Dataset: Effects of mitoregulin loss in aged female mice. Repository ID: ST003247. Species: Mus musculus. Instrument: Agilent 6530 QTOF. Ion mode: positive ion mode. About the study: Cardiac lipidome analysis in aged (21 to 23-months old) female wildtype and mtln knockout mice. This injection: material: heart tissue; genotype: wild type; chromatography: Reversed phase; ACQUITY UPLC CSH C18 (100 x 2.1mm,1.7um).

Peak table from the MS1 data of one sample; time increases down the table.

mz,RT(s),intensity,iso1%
1503.985,714,3.8e3,92
914.733,714,3.6e3,75
782.569,714,2.7e3,-
816.687,714,2.0e3,-
758.571,714,1.9e3,-
810.601,715,4.7e3,50
722.647,715,3.2e3,57
194.118,715,2.9e3,-
790.574,715,1.9e3,53
635.540,715,1.9e3,-
1542.445,715,1.8e3,73
892.721,716,9.1e3,59
1542.951,716,6.5e3,54
940.742,716,4.7e3,77
760.586,716,2.6e3,-
1535.936,716,2.1e3,89
369.352,716,2.0e3,-
338.341,716,1.7e3,-
792.564,716,3.8e3,51
242.284,718,2.8e3,-
760.764,718,2.6e3,52
732.731,718,1.7e3,62
709.658,719,8.2e3,46
754.649,719,6.9e3,55
502.320,719,1.9e3,-
1541.021,722,2.3e4,97
1036.832,722,6.1e3,73
1523.985,722,4.0e3,92
227.207,722,1.9e3,-
971.711,723,1.1e4,73
1565.014,723,9.4e3,94
987.685,723,5.3e3,67
1050.847,723,3.0e3,80
1545.977,723,2.9e3,87
1414.972,723,3.3e3,85
845.665,723,2.6e3,51
678.677,723,1.7e3,48
1016.772,725,6.4e3,72
1042.788,726,5.3e3,70
871.684,726,3.7e3,60
1021.729,726,2.5e3,73
895.699,726,2.3e3,-
1047.744,726,1.9e3,-
1491.004,726,1.6e4,94
1445.947,726,2.6e3,89
867.607,726,2.5e3,64
887.689,727,2.4e4,62
903.664,727,2.1e4,60
921.699,727,5.9e3,69
937.671,727,2.2e3,69
1440.990,728,2.2e4,92
910.770,728,4.9e3,75
898.706,728,4.7e3,33
1423.963,728,4.4e3,89
916.741,728,2.2e4,65
940.741,728,6.9e3,64
890.729,728,6.5e3,64
864.712,728,5.1e3,70
1000.833,728,2.4e3,-
501.408,728,1.6e3,-
840.707,729,6.6e3,56
976.835,729,4.2e3,-
986.820,729,4.0e3,72
934.787,729,1.8e3,66
738.662,730,2.3e3,57
962.817,731,9.8e3,70
764.672,731,8.2e3,53
1455.985,731,5.7e3,84
786.603,731,1.8e3,-
599.505,732,4.1e3,51
1487.934,732,2.7e3,100
809.657,732,2.7e3,-
834.746,732,2.5e3,59
1012.833,733,2.2e4,74
1026.847,733,1.0e4,67
808.642,733,4.6e3,-
999.815,733,2.1e3,-
896.745,733,1.8e3,-
790.692,733,1.2e4,55
1495.961,733,4.3e3,57
964.689,733,2.4e3,-
1024.830,733,2.0e3,71
1494.446,733,2.0e3,67
947.714,734,9.5e3,73
791.693,734,6.8e3,33
781.649,734,3.9e3,69
860.768,734,3.1e3,58
1002.808,734,2.7e3,76
901.685,734,2.0e3,70
1029.832,734,1.7e3,73
980.774,735,3.2e3,66
988.801,735,2.8e3,-
874.781,735,1.7e3,58
1062.848,736,1.7e4,79
1076.864,736,8.0e3,77
963.688,736,3.6e3,-
898.714,736,2.1e3,-
960.811,736,1.9e3,-
997.728,736,1.6e4,67
1013.701,736,6.2e3,70
1048.833,736,2.2e3,70
904.741,736,2.1e3,64
1478.978,736,1.9e3,54
1074.849,737,1.7e3,81
1020.797,738,6.7e3,60
756.686,738,2.2e3,50
866.725,738,1.5e4,65
1497.978,738,7.9e3,80
1042.794,738,2.0e3,-
1505.996,738,1.7e3,80
1475.991,739,1.2e4,91
187.060,739,1.7e3,-
1521.979,740,1.4e4,92
1018.786,740,1.1e4,80
1044.803,740,4.3e3,70
886.784,741,7.2e3,65
890.763,741,4.8e3,59
900.798,741,3.7e3,69
1088.862,741,1.9e3,91
951.814,741,1.6e3,-
960.838,742,2.5e3,71
837.632,742,2.4e3,52
1455.002,742,2.0e3,-
975.816,742,1.7e3,-
1543.035,743,1.8e4,96
186.058,743,1.2e4,-
821.663,743,4.6e3,56
344.228,743,4.4e3,-
1526.003,743,3.5e3,94
948.738,743,3.2e3,-
1547.990,743,2.1e3,86
1023.746,743,2.0e3,-
1024.770,744,1.6e3,-
930.757,745,2.2e3,-
863.657,746,4.5e3,55
239.224,746,4.4e3,-
910.760,746,3.9e3,65
915.705,746,3.4e3,-
211.194,746,2.9e3,-
980.819,746,2.1e3,81
960.820,746,1.7e3,61
949.727,746,1.3e4,67
847.679,746,1.1e4,61
965.700,746,6.3e3,65
988.834,747,2.2e4,71
939.685,747,1.9e4,67
1002.848,747,1.5e4,66
303.129,747,1.2e4,-
912.798,747,8.3e3,66
331.161,747,6.9e3,-
478.389,747,2.7e3,-
1016.843,747,2.2e3,39
241.221,747,1.8e3,-
854.723,748,2.8e3,57
922.761,748,2.3e3,-
872.694,748,1.8e3,-
317.145,748,1.5e4,15
926.810,748,5.9e3,61
1416.988,748,1.9e3,94
999.743,750,2.1e4,74
989.701,750,1.2e4,69
1015.716,750,8.5e3,78
1078.879,750,5.5e3,76
1038.849,750,1.1e4,75
1064.864,750,8.1e3,75
1052.863,750,7.4e3,75
1050.844,750,2.0e3,83
1024.829,750,2.0e3,79
885.677,751,7.7e3,69
1447.963,751,1.6e3,-
889.670,752,9.9e3,64
948.731,752,6.0e3,-
964.689,752,2.5e3,-
938.818,753,2.4e4,69
952.833,753,1.5e4,60
898.709,753,9.2e3,-
913.672,753,5.4e3,67
765.095,753,3.4e3,-
706.651,753,2.9e3,58
963.818,753,8.0e3,-
1012.833,753,4.4e3,78
1044.806,753,3.9e3,69
908.752,753,1.7e3,-
1443.006,754,1.4e4,86
1425.980,754,3.0e3,80
960.799,754,1.6e3,-
623.005,755,6.7e3,77
1244.998,755,3.0e3,80
1456.004,755,1.8e3,-
976.831,755,1.0e4,68
831.724,755,1.8e3,-
1473.983,756,2.1e4,89
924.731,756,1.0e4,-
1457.999,756,2.7e3,83
982.830,758,1.6e3,-
961.819,758,1.5e4,-
288.290,758,1.5e4,-
1020.803,758,1.1e4,72
830.724,758,2.9e3,-
240.153,758,2.1e3,-
1481.005,758,1.9e3,49
715.707,758,1.9e3,51
962.817,759,1.5e4,-
481.414,759,7.0e3,63
932.770,760,1.2e4,78
1478.007,760,8.8e3,93
1200.892,760,4.3e3,77
907.745,760,4.2e3,-
1499.993,760,4.0e3,97
1018.831,760,1.8e3,-
908.749,760,1.4e4,61
936.782,760,1.1e4,70
1026.846,760,5.6e3,71
197.081,761,7.6e3,11
902.656,761,6.4e3,43
1226.905,761,2.5e3,81
986.811,761,2.3e3,71
1000.828,762,7.3e3,71
1502.001,762,3.7e3,73
740.674,762,1.6e3,57
923.726,763,1.4e4,-
1520.033,763,9.4e3,66
766.688,764,5.4e3,57
956.766,764,3.7e3,75
1018.723,764,2.1e3,55
982.791,765,2.5e3,-
836.760,765,1.8e3,58
974.734,765,1.6e4,-
1038.843,765,9.0e3,77
1052.856,765,8.6e3,65
989.698,765,8.0e3,68
1021.798,765,2.9e3,-
983.780,765,2.1e3,-
843.719,766,3.3e3,-
1079.877,766,3.0e3,79
1046.814,766,2.1e3,82
999.740,767,1.5e4,72
1040.859,767,1.2e4,66
1015.708,767,5.5e3,80
1064.859,767,4.8e3,82
856.735,767,4.7e3,60
1006.857,767,2.6e3,-
284.176,767,1.7e3,-
1054.870,768,8.4e3,68
1546.037,768,2.3e3,59
875.698,768,1.7e3,-
792.705,768,2.4e4,53
991.711,768,1.1e4,65
768.666,768,8.1e3,64
211.193,768,2.9e3,-
862.782,769,7.3e3,68
797.659,769,6.3e3,56
876.799,769,4.8e3,71
901.717,769,4.3e3,-
239.223,769,3.9e3,17
887.703,769,3.5e3,-
813.644,769,2.4e3,58
217.104,770,4.8e3,13
242.284,770,2.7e3,-
823.678,770,1.7e4,52
839.652,770,4.8e3,56
1056.845,770,4.5e3,72
911.716,770,2.9e3,-
261.131,771,5.7e3,-
1022.811,771,3.7e3,-
888.800,772,2.2e4,59
902.815,772,1.3e4,61
906.754,772,1.2e4,64
1141.889,772,1.9e3,64
330.337,772,1.8e3,-
792.561,773,1.6e3,-
927.733,773,1.5e4,-
954.753,773,5.2e3,21
1007.872,773,3.3e3,-
680.479,773,3.2e3,-
937.729,773,2.3e3,-
976.811,774,9.1e3,58
1003.834,775,7.4e3,-
936.770,775,1.8e3,-
962.811,775,2.3e3,72
1676.390,776,1.7e3,114
1008.856,777,1.9e3,-
912.776,777,5.1e3,-
893.794,777,2.5e3,-
225.209,777,2.5e3,-
1470.017,777,2.1e3,-
830.729,777,1.6e3,-
1054.883,778,8.5e3,82
1445.023,778,7.9e3,87
856.738,778,5.0e3,63
958.792,778,4.9e3,-
1475.998,778,4.7e3,102
1081.900,778,3.0e3,43
705.587,778,3.0e3,56
648.465,778,2.8e3,-
239.223,778,1.9e3,24
892.690,779,1.3e4,-
1040.862,779,1.2e4,-
1474.042,779,7.4e3,28
992.718,779,4.7e3,79
878.719,779,3.3e3,-
1018.733,779,2.5e3,53
1427.982,779,2.0e3,-
956.853,780,2.1e4,-
701.626,780,1.9e4,-
770.708,780,1.7e4,-
1454.007,780,1.1e4,-
784.720,780,7.3e3,54
1066.881,780,5.1e3,-
683.601,780,3.3e3,42
806.568,780,3.3e3,-
1042.877,781,8.4e3,56
1022.813,782,5.8e3,87
224.128,782,3.3e3,-
239.149,782,1.4e4,16
1480.017,782,3.2e3,87
920.197,782,1.8e3,-
1497.039,783,1.3e4,91
938.806,783,1.3e4,-
879.737,783,3.0e3,-
1503.019,783,1.7e3,-
964.826,784,2.0e4,69
984.860,784,5.4e3,-
778.601,784,4.5e3,90
1064.787,784,3.4e3,66
986.697,784,2.0e3,-
316.320,785,7.1e3,-
885.748,785,4.8e3,62
256.175,785,4.2e3,-
905.759,785,1.8e3,-
217.104,785,5.1e3,-
937.795,785,4.8e3,-
283.174,785,4.7e3,-
289.293,785,3.2e3,-
356.351,785,2.0e3,-
196.127,786,1.8e3,-
300.201,787,6.7e3,-
806.718,787,4.0e3,55
637.520,787,7.5e3,45
1273.024,788,4.0e3,83
344.228,789,4.1e3,-
941.700,790,2.3e4,68
976.833,790,1.9e4,-
832.739,790,1.1e4,60
688.604,790,5.9e3,55
369.353,790,2.4e3,-
358.369,790,1.6e3,-
1002.848,790,1.6e4,74
316.322,790,6.0e3,28
1228.924,790,2.7e3,81
988.829,790,2.5e3,-
963.811,790,2.3e3,-
1028.864,791,5.5e3,73
1068.894,791,2.7e3,75
807.576,791,1.6e3,-
1082.898,792,2.0e3,73
866.739,792,3.8e3,68
1001.821,792,3.0e3,-
1082.912,792,1.8e3,79
1020.742,792,1.7e3,-
1001.808,793,3.2e3,-
478.388,793,2.5e3,44
930.820,794,3.8e3,-
1278.344,794,1.6e3,72
989.838,795,1.8e4,-
495.428,795,1.1e4,69
943.841,795,6.7e3,-
989.852,795,1.8e4,-
1042.882,795,1.1e4,74
303.131,795,8.3e3,16
875.705,795,8.0e3,63
1056.896,795,7.9e3,77
903.731,795,6.9e3,-
863.704,795,6.6e3,-
331.160,795,5.4e3,-
225.207,795,3.8e3,20
548.502,795,2.8e3,-
984.806,795,2.4e3,-
492.400,795,1.9e3,-
222.112,795,1.7e3,-
318.150,795,1.7e3,-
955.841,796,1.7e4,-
889.720,796,1.2e4,-
1042.868,796,1.1e4,73
303.127,796,8.8e3,15
1056.885,796,7.7e3,79
261.130,796,6.0e3,11
994.725,796,4.4e3,-
765.572,796,3.4e3,-
391.283,796,2.9e3,32
211.193,796,2.2e3,-
957.844,796,2.0e3,-
969.866,797,1.1e4,-
647.460,797,6.3e3,49
765.580,797,3.3e3,-
906.708,797,2.9e3,-
317.144,797,1.2e4,14
239.223,797,2.7e3,-
882.761,798,9.3e3,-
1138.888,798,1.9e3,-
